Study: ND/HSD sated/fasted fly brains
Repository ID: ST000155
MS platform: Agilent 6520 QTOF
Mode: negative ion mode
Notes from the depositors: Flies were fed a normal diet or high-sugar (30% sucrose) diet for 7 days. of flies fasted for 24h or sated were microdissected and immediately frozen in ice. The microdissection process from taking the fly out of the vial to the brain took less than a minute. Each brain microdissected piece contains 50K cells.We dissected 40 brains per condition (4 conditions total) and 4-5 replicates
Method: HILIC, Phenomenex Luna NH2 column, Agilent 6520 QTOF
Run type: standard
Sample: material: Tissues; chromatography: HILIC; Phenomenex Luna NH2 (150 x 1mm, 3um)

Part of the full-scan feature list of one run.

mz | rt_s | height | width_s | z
177.040 | 1591 | 9.0e2 | 12 | -
554.812 | 1591 | 6.3e2 | 39 | -
468.845 | 1591 | 5.9e2 | 10 | -
537.809 | 1592 | 7.6e2 | 7 | -
672.748 | 1592 | 6.3e2 | 28 | -
175.955 | 1592 | 6.2e2 | 12 | -
614.790 | 1592 | 5.9e2 | 12 | -
690.762 | 1594 | 5.5e2 | 18 | -
312.834 | 1595 | 5.8e2 | 11 | -
141.018 | 1595 | 5.3e2 | 14 | -
209.069 | 1595 | 5.1e2 | 15 | -
296.882 | 1595 | 5.0e2 | 6 | -
345.009 | 1596 | 8.5e2 | 26 | -
285.096 | 1596 | 7.9e2 | 22 | -
551.779 | 1596 | 7.5e2 | 9 | -
494.939 | 1596 | 7.4e2 | 41 | -
270.930 | 1597 | 1.0e3 | 7 | -
235.923 | 1597 | 5.7e2 | 9 | -
312.983 | 1598 | 1.2e3 | 27 | -
629.744 | 1598 | 6.7e2 | 17 | -
176.936 | 1599 | 7.8e2 | 19 | -
444.870 | 1599 | 5.7e2 | 7 | -
194.936 | 1600 | 1.4e3 | 18 | -
374.855 | 1600 | 9.1e2 | 32 | -
150.940 | 1601 | 1.3e3 | 6 | -
271.882 | 1601 | 7.9e2 | 15 | -
726.781 | 1601 | 5.8e2 | 20 | -
595.779 | 1602 | 8.9e2 | 15 | -
233.060 | 1602 | 8.3e2 | 12 | -
330.999 | 1602 | 5.6e2 | 17 | -
248.873 | 1602 | 5.1e2 | 27 | -
197.038 | 1603 | 1.0e3 | 22 | -
285.100 | 1603 | 7.3e2 | 9 | -
356.993 | 1603 | 5.2e2 | 22 | -
458.831 | 1604 | 8.4e2 | 33 | -
165.135 | 1606 | 9.6e2 | 42 | -
254.906 | 1606 | 7.3e2 | 27 | -
123.034 | 1606 | 5.8e2 | 8 | -
272.883 | 1607 | 1.1e3 | 7 | -
338.986 | 1607 | 7.8e2 | 16 | -
